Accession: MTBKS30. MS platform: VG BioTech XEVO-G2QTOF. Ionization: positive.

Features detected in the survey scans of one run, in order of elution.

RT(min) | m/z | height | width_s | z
5.05 | 424.290 | 1.7e3 | 1 | -
5.05 | 404.189 | 1.5e3 | 3 | -
5.05 | 738.346 | 7.6e2 | 1 | -
5.05 | 321.241 | 5.1e2 | 1 | -
5.05 | 305.245 | 5.2e2 | 4 | -
5.05 | 594.299 | 1.1e3 | 2 | -
5.05 | 625.276 | 9.2e2 | 2 | -
5.05 | 313.254 | 5.7e2 | 2 | -
5.05 | 149.132 | 5.5e2 | 2 | -
5.05 | 567.227 | 9.4e2 | 2 | -
5.05 | 569.244 | 5.9e2 | 2 | -
5.05 | 610.292 | 1.5e3 | 3 | 1
5.05 | 407.256 | 5.9e2 | 3 | -
5.06 | 814.291 | 1.4e3 | 3 | 1
5.06 | 406.281 | 1.4e3 | 3 | 1
5.06 | 269.190 | 8.3e2 | 4 | -
5.06 | 209.153 | 5.9e2 | 3 | -
5.06 | 303.232 | 1.0e3 | 4 | -
5.06 | 435.252 | 1.0e3 | 2 | 1
5.06 | 549.219 | 7.9e2 | 2 | -
5.06 | 583.212 | 7.4e2 | 1 | -
5.06 | 453.266 | 1.0e3 | 1 | -
5.07 | 535.220 | 1.1e3 | 3 | -
5.07 | 574.285 | 9.2e2 | 5 | -
5.07 | 255.211 | 8.0e2 | 2 | -
5.07 | 656.401 | 7.5e2 | 1 | -
5.07 | 253.194 | 1.2e3 | 2 | 1
5.07 | 171.102 | 7.9e2 | 2 | -
5.07 | 740.349 | 6.1e2 | 1 | -
5.07 | 567.235 | 7.8e2 | 1 | -
5.07 | 461.324 | 7.1e2 | 2 | -
5.07 | 594.311 | 1.1e3 | 1 | -
5.07 | 443.307 | 8.5e2 | 1 | -
5.07 | 314.138 | 6.1e2 | 3 | -
5.07 | 610.301 | 5.8e2 | 2 | -
5.07 | 287.200 | 5.5e2 | 2 | -
5.07 | 471.279 | 5.1e2 | 2 | -
5.07 | 639.372 | 1.2e3 | 2 | -
5.07 | 285.221 | 1.3e3 | 4 | -
5.07 | 549.210 | 5.9e2 | 1 | -
5.07 | 271.206 | 5.5e2 | 4 | -
5.08 | 738.335 | 1.4e3 | 3 | -
5.08 | 339.107 | 9.5e2 | 5 | -
5.08 | 249.148 | 9.4e2 | 2 | -
5.08 | 567.228 | 8.1e2 | 2 | -
5.08 | 457.300 | 7.5e2 | 1 | -
5.08 | 739.346 | 1.6e3 | 3 | -
5.08 | 255.210 | 8.5e2 | 1 | 1
5.08 | 549.224 | 8.0e2 | 1 | 1
5.08 | 599.215 | 7.4e2 | 2 | 1
5.08 | 625.289 | 6.4e2 | 2 | -
5.08 | 301.219 | 5.9e2 | 1 | -
5.09 | 575.284 | 8.0e2 | 3 | -
5.09 | 740.349 | 7.6e2 | 2 | -
5.09 | 443.299 | 6.4e2 | 1 | -
5.09 | 267.209 | 5.8e2 | 1 | -
5.09 | 469.257 | 5.6e2 | 2 | -
5.09 | 191.143 | 1.6e3 | 2 | -
5.09 | 381.139 | 5.5e2 | 2 | -
5.10 | 285.217 | 8.0e2 | 1 | -
5.10 | 624.295 | 5.9e2 | 1 | -
5.10 | 606.280 | 6.3e2 | 1 | -
5.10 | 531.204 | 5.8e2 | 1 | -
5.10 | 754.334 | 5.3e2 | 1 | -
5.11 | 251.182 | 5.9e2 | 2 | -
5.11 | 814.277 | 5.7e2 | 2 | -
5.11 | 475.305 | 5.8e2 | 3 | -
5.11 | 285.222 | 9.4e2 | 4 | -
5.12 | 201.163 | 7.1e2 | 4 | -
5.12 | 753.310 | 5.1e2 | 1 | -
5.12 | 591.278 | 7.3e2 | 1 | -
5.12 | 421.275 | 6.4e2 | 1 | -
5.12 | 844.302 | 8.0e2 | 4 | 1
5.12 | 707.351 | 5.7e2 | 1 | -
5.12 | 406.275 | 5.1e2 | 1 | -
5.13 | 753.342 | 6.6e2 | 1 | -
5.13 | 844.322 | 5.1e2 | 0 | -
5.13 | 576.296 | 7.1e2 | 2 | -
5.13 | 455.274 | 5.3e2 | 2 | -
5.14 | 255.211 | 1.3e3 | 3 | -
5.14 | 691.372 | 7.4e2 | 1 | -
5.14 | 814.290 | 8.6e2 | 1 | -
5.14 | 501.318 | 6.5e2 | 3 | -
5.14 | 111.020 | 7.2e2 | 5 | -
5.14 | 673.353 | 6.9e2 | 1 | -
5.14 | 698.411 | 5.2e2 | 2 | 1
5.14 | 187.096 | 6.2e2 | 1 | -
5.14 | 689.346 | 5.5e2 | 3 | -
5.14 | 267.176 | 7.4e2 | 2 | -
5.14 | 707.363 | 7.0e2 | 3 | -
5.14 | 273.219 | 5.7e2 | 3 | -
5.14 | 207.065 | 5.1e2 | 3 | -
5.15 | 453.261 | 5.5e2 | 2 | -
5.15 | 471.266 | 5.3e2 | 1 | -
5.15 | 421.272 | 1.0e3 | 3 | -
5.15 | 705.348 | 9.5e2 | 2 | -
5.15 | 285.218 | 9.0e2 | 2 | -
5.15 | 814.301 | 6.3e2 | 2 | -
5.15 | 253.191 | 5.3e2 | 2 | -
5.15 | 366.145 | 6.3e2 | 2 | -
5.15 | 407.295 | 6.9e2 | 3 | -
5.15 | 181.122 | 6.7e2 | 3 | -
5.15 | 691.365 | 1.0e3 | 2 | 1
5.15 | 203.178 | 9.1e2 | 3 | -
5.15 | 673.360 | 8.0e2 | 1 | 1
5.15 | 443.316 | 7.0e2 | 3 | -
5.16 | 601.233 | 6.3e2 | 2 | -
5.16 | 888.367 | 5.4e2 | 2 | -
5.16 | 458.300 | 8.0e2 | 2 | -
5.16 | 426.309 | 6.6e2 | 3 | -
5.16 | 407.290 | 7.5e2 | 3 | -
5.16 | 765.363 | 6.1e2 | 4 | -
5.16 | 203.181 | 6.1e2 | 1 | -
5.16 | 536.247 | 6.0e2 | 1 | -
5.17 | 424.298 | 7.2e2 | 1 | -
5.17 | 517.313 | 7.1e2 | 1 | -
5.17 | 254.154 | 6.0e2 | 1 | -
5.17 | 267.173 | 5.5e2 | 2 | -
5.17 | 551.234 | 6.0e2 | 1 | -
5.17 | 569.241 | 6.0e2 | 1 | 1
5.17 | 201.164 | 5.1e2 | 4 | -
5.18 | 149.133 | 6.4e2 | 3 | -
5.18 | 299.201 | 6.0e2 | 1 | -
5.18 | 315.142 | 9.0e2 | 2 | -
5.18 | 437.265 | 5.1e2 | 2 | 1
5.18 | 576.299 | 1.5e3 | 2 | 1
5.18 | 339.107 | 8.4e2 | 4 | -
5.18 | 215.182 | 6.5e2 | 1 | -
5.18 | 421.280 | 5.3e2 | 1 | -
5.18 | 317.210 | 5.2e2 | 6 | -
5.19 | 536.238 | 9.0e2 | 2 | -
5.19 | 550.214 | 8.5e2 | 2 | -
5.19 | 568.227 | 5.5e2 | 3 | -
5.19 | 551.229 | 5.3e2 | 1 | -
5.19 | 574.275 | 1.0e3 | 1 | 1
5.19 | 554.260 | 5.2e2 | 2 | -
5.19 | 439.280 | 1.1e3 | 2 | -
5.19 | 723.369 | 5.4e2 | 1 | -
5.19 | 159.116 | 5.4e2 | 5 | -
5.20 | 586.253 | 9.6e2 | 1 | -
5.20 | 233.189 | 1.0e3 | 4 | -
5.20 | 339.111 | 9.4e2 | 4 | -
5.20 | 215.179 | 9.3e2 | 3 | -
5.20 | 303.230 | 9.3e2 | 3 | -
5.20 | 285.220 | 8.8e2 | 4 | 1
5.20 | 574.275 | 8.4e2 | 3 | -
5.20 | 399.150 | 7.8e2 | 3 | -
5.20 | 723.355 | 7.2e2 | 3 | -
5.20 | 339.100 | 5.7e2 | 2 | -
5.20 | 567.227 | 1.6e3 | 3 | -
5.20 | 175.146 | 6.5e2 | 3 | -
5.22 | 531.204 | 6.1e2 | 3 | -
5.23 | 469.252 | 9.0e2 | 2 | -
5.23 | 251.198 | 5.9e2 | 3 | -
5.23 | 549.228 | 1.1e3 | 1 | -
5.23 | 1194.557 | 6.4e2 | 1 | -
5.23 | 305.247 | 1.5e3 | 6 | -
5.23 | 1214.056 | 9.4e2 | 1 | -
5.23 | 265.157 | 7.7e2 | 4 | -
5.23 | 321.243 | 5.1e2 | 3 | -
5.23 | 1210.512 | 1.2e3 | 1 | -
5.23 | 1213.031 | 8.7e2 | 1 | -
5.23 | 405.194 | 5.5e2 | 1 | -
5.23 | 1111.597 | 5.3e2 | 1 | -
5.24 | 1214.562 | 1.3e3 | 2 | -
5.24 | 1055.505 | 6.3e2 | 2 | -
5.24 | 1212.597 | 1.4e3 | 1 | 1
5.24 | 1213.054 | 1.3e3 | 2 | 2
5.24 | 1130.567 | 1.0e3 | 1 | 1
5.24 | 1113.555 | 1.4e3 | 3 | -
5.24 | 1216.536 | 6.5e2 | 1 | -
5.24 | 1213.074 | 5.7e2 | 1 | -
5.24 | 1125.553 | 5.5e2 | 2 | -
5.24 | 1196.583 | 1.2e3 | 1 | 1
5.24 | 1054.494 | 9.6e2 | 2 | -
5.24 | 1130.598 | 6.4e2 | 1 | -
5.24 | 158.958 | 5.3e2 | 1 | -
5.24 | 469.257 | 1.1e3 | 4 | 1
5.24 | 874.351 | 9.4e2 | 2 | -
5.24 | 1124.566 | 8.6e2 | 1 | -
5.24 | 425.202 | 8.2e2 | 2 | -
5.24 | 404.188 | 1.7e3 | 3 | 1
5.24 | 1213.527 | 1.2e3 | 1 | 1
5.24 | 277.632 | 8.0e2 | 3 | -
5.24 | 875.368 | 6.1e2 | 2 | -
5.24 | 286.635 | 5.6e2 | 2 | -
5.24 | 1114.548 | 5.4e2 | 2 | -
5.25 | 1197.591 | 9.6e2 | 2 | -
5.25 | 233.191 | 7.1e2 | 1 | -
5.25 | 1032.517 | 5.3e2 | 1 | -
5.25 | 1217.573 | 1.4e3 | 2 | -
5.25 | 1196.602 | 1.3e3 | 2 | -
5.25 | 1195.598 | 7.4e2 | 1 | -
5.25 | 451.241 | 5.9e2 | 1 | -
5.25 | 586.231 | 5.4e2 | 1 | -
5.25 | 295.642 | 5.4e2 | 2 | -
5.25 | 1124.553 | 8.8e2 | 2 | -
5.25 | 578.311 | 7.3e2 | 2 | -
5.25 | 1110.590 | 6.8e2 | 2 | -
5.25 | 1212.551 | 6.5e2 | 1 | -
